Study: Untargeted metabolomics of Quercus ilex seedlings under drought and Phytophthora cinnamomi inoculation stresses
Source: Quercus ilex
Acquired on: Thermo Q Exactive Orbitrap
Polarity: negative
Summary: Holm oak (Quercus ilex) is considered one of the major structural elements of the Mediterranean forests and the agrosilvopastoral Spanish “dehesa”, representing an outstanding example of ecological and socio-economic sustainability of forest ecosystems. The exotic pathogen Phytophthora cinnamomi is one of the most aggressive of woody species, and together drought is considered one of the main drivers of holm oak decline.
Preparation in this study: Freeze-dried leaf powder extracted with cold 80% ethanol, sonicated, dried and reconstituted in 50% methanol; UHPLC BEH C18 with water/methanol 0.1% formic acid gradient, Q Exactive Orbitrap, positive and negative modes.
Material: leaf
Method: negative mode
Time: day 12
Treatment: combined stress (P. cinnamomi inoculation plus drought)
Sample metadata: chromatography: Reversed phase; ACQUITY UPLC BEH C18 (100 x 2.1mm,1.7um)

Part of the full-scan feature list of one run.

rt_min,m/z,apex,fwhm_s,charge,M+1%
9.89,99.926,1.2e6,15,-,-
9.89,883.418,8.4e5,3,1,43
9.89,112.982,2.8e6,4,-,-
9.92,293.212,1.9e6,2,1,16
9.92,91.004,3.3e6,4,-,-
9.93,363.215,1.4e6,3,1,23
9.93,295.228,9.0e6,3,1,19
9.93,102.932,1.3e6,164,-,-
9.94,131.944,2.3e6,2,-,-
9.94,198.932,9.5e5,72,-,-
9.94,266.919,2.5e6,47,-,-
9.95,417.286,1.9e6,2,1,23
9.96,91.004,3.3e6,3,-,-
9.97,131.944,2.1e6,8,-,-
9.97,265.148,1.2e6,15,1,14
9.97,450.359,7.7e5,3,1,33
9.97,144.923,3.4e6,8,-,-
9.98,883.418,1.7e6,3,1,42
10.00,112.982,3.0e6,3,-,-
10.00,773.337,8.6e5,2,1,32
10.00,789.353,4.7e6,2,1,41
10.00,91.004,3.5e6,6,-,-
10.00,857.340,1.5e6,2,1,49
10.01,311.223,1.7e6,2,1,25
10.02,112.981,3.2e6,12,-,-
10.02,78.959,1.9e6,21,-,-
10.03,144.923,3.4e6,8,-,-
10.06,112.419,8.2e5,3,-,-
10.07,115.921,6.4e6,9,-,-
10.07,419.301,9.6e5,2,1,26
10.07,241.072,7.7e5,33,-,-
10.07,613.280,1.4e6,2,1,51
10.08,91.004,3.3e6,1,-,-
10.08,562.315,2.6e6,3,1,33
10.09,773.337,1.1e6,2,1,37
10.09,789.352,7.3e6,2,1,36
10.09,166.994,5.3e6,13,-,-
10.09,333.135,4.3e6,2,1,12
10.09,154.974,3.3e6,19,-,-
10.09,857.340,2.1e6,3,1,55
10.09,401.122,1.1e6,3,1,25
10.09,527.286,8.8e5,3,1,32
10.10,474.262,1.4e6,2,1,28
10.11,365.231,2.8e6,3,1,21
10.11,295.228,2.0e6,3,1,22
10.11,433.218,1.2e6,3,1,20
10.12,471.348,2.2e6,2,1,35
10.12,539.335,8.5e5,2,1,37
10.12,517.353,7.5e5,3,1,43
10.12,297.153,7.2e6,6,-,-
10.14,131.944,2.2e6,8,-,-
10.15,647.328,3.6e6,2,1,31
10.15,298.156,1.2e6,6,-,-
10.15,91.004,3.5e6,4,-,-
10.15,715.316,9.9e5,2,1,33
10.16,99.926,1.2e6,15,-,-
10.16,695.287,9.1e5,2,1,32
10.16,627.300,4.5e6,2,1,29
10.16,519.369,8.1e5,3,1,33
10.17,101.934,4.5e6,72,-,-
10.17,112.982,3.4e6,8,-,-
10.17,212.911,1.9e6,60,-,-
10.17,279.163,1.0e6,3,1,14
10.18,379.156,2.0e6,6,-,-
10.18,562.315,8.9e6,2,1,28
10.18,144.923,3.6e6,6,-,-
10.18,91.004,3.2e6,2,-,-
10.18,630.302,1.7e6,2,1,31
10.19,313.164,7.7e5,14,-,-
10.20,474.262,4.9e6,2,1,30
10.20,112.982,2.9e6,2,-,-
10.20,78.959,1.9e6,5,-,-
10.20,542.250,9.3e5,2,1,30
10.21,527.286,1.8e6,2,1,31
10.22,636.396,1.2e6,2,1,33
10.24,723.381,2.2e6,2,1,38
10.24,478.390,1.8e6,2,1,31
10.25,627.300,7.1e6,2,1,32
10.25,695.287,1.7e6,2,1,32
10.25,611.284,1.2e6,2,1,31
10.25,549.283,7.5e5,2,-,-
10.27,553.263,6.9e6,4,1,29
10.27,439.270,8.8e5,5,-,-
10.27,299.259,4.3e6,2,1,20
10.27,571.221,1.3e6,5,1,50
10.27,367.246,8.7e5,2,-,-
10.27,291.233,7.7e5,4,-,-
10.28,91.004,3.6e6,6,-,-
10.28,277.217,1.6e6,5,1,22
10.30,469.281,1.9e6,3,1,26
10.32,144.923,3.4e6,2,-,-
10.32,89.024,1.1e6,142,-,-
10.32,112.982,3.5e6,3,-,-
10.32,564.330,9.9e5,2,1,34
10.33,723.381,3.5e6,2,1,38
10.33,78.959,1.9e6,13,-,-
10.33,791.368,9.5e5,2,1,45
10.34,476.278,9.6e5,2,1,26
10.37,519.369,2.8e6,2,1,35
10.37,587.356,2.0e6,2,1,33
10.37,116.921,9.4e5,132,-,-
10.37,593.273,3.4e6,3,1,30
10.37,577.268,3.1e6,2,1,28
10.38,279.163,8.5e5,2,-,-
10.38,132.923,8.1e5,158,-,-
10.39,561.328,2.7e6,2,1,32
10.41,699.380,2.3e6,2,1,38
10.42,91.004,3.4e6,12,-,-
10.42,564.330,2.1e6,2,1,31
10.42,112.982,3.3e6,6,-,-
10.43,393.172,7.1e6,15,-,-
10.43,476.278,3.1e6,2,1,22
10.43,327.180,2.9e6,14,-,-
10.43,461.159,2.4e6,15,1,24
10.43,327.190,1.6e6,14,-,-
10.43,377.161,1.4e6,3,1,17
10.45,98.939,1.4e6,43,-,-
10.47,561.328,4.1e6,2,1,31
10.47,131.944,2.3e6,16,-,-
10.47,98.939,1.4e6,27,-,-
10.48,577.268,3.2e6,3,1,33
10.49,394.175,1.5e6,15,-,-
10.49,529.146,1.3e6,16,-,-
10.49,99.926,1.3e6,138,-,-
10.50,487.291,2.2e6,4,1,29
10.50,587.356,1.1e6,2,1,37
10.50,725.396,8.7e5,2,1,38
10.50,540.330,8.5e5,2,1,36
10.50,699.380,6.1e6,2,1,35
10.50,767.368,1.7e6,2,1,35
10.50,505.302,1.7e6,2,1,26
10.50,519.369,1.5e6,3,1,40
10.50,555.278,9.1e5,3,1,34
10.50,655.421,7.6e5,2,1,58
10.50,835.356,7.6e5,2,1,35
10.51,379.156,1.6e6,6,-,-
10.51,91.004,3.2e6,1,-,-
10.51,279.163,1.8e6,2,1,13
10.53,593.273,4.2e6,3,1,31
10.53,78.959,1.8e6,5,-,-
10.54,379.234,1.8e6,2,1,24
10.54,447.221,1.1e6,2,1,23
10.54,513.307,8.9e5,2,1,32
10.54,271.228,9.8e5,2,1,15
10.55,625.344,1.3e6,2,1,35
10.55,851.516,8.9e5,2,1,65
10.56,91.004,3.5e6,22,-,-
10.57,566.346,1.7e6,2,1,28
10.57,725.396,1.6e6,2,1,39
10.57,885.485,1.2e6,3,1,47
10.59,353.200,8.9e6,3,1,17
10.59,540.330,5.0e6,2,1,29
10.59,587.356,1.4e6,2,1,29
10.59,519.369,1.2e6,2,1,42
10.59,421.188,1.0e6,3,1,20
10.60,608.318,1.0e6,2,1,34
10.61,452.278,3.3e6,2,1,24
10.61,505.302,2.5e6,2,1,27
10.61,505.258,1.1e6,3,1,28
10.62,455.353,7.2e6,2,1,30
10.62,523.340,3.4e6,2,1,34
10.62,501.359,2.4e6,2,1,38
10.62,591.328,1.6e6,2,1,36
10.63,112.982,2.8e6,4,-,-
10.63,563.343,2.0e6,2,1,34
10.64,112.982,2.9e6,5,-,-
10.64,248.080,1.7e6,36,-,-
10.64,78.959,2.0e6,5,-,-
10.64,537.328,1.4e6,2,1,32
10.65,115.921,6.4e6,18,-,-
10.65,131.944,2.3e6,12,-,-
10.66,463.291,3.7e6,4,1,26
10.66,566.346,2.8e6,2,1,32
10.66,277.217,9.3e5,2,-,-
10.67,421.226,2.2e6,3,1,22
10.67,531.278,1.2e6,3,-,-
10.67,478.294,1.3e6,2,1,25
10.69,339.200,4.7e6,16,1,22
10.69,271.228,1.4e6,2,1,17
10.69,397.226,5.4e6,3,1,22
10.70,523.340,1.4e6,4,1,38
10.70,591.328,9.4e5,4,1,35
10.71,563.343,2.5e6,2,1,32
10.71,455.353,1.1e6,3,1,31
10.71,501.359,7.5e5,3,1,34
10.73,489.307,1.7e6,4,-,-
10.75,128.950,1.1e6,138,-,-
10.76,144.923,3.7e6,5,-,-
10.76,441.253,2.8e6,3,1,25
10.78,595.289,8.2e5,3,1,25
10.81,485.279,1.8e6,3,1,28
10.83,112.990,2.9e6,21,-,-
10.85,144.923,3.8e6,2,-,-
10.85,529.305,8.6e5,3,1,33
10.87,266.919,1.3e6,39,-,-
10.88,863.501,7.5e5,3,1,47
10.89,131.944,2.2e6,3,-,-
10.91,393.172,2.1e6,9,1,23
10.92,144.923,4.1e6,4,-,-
10.92,112.981,2.5e6,4,-,-
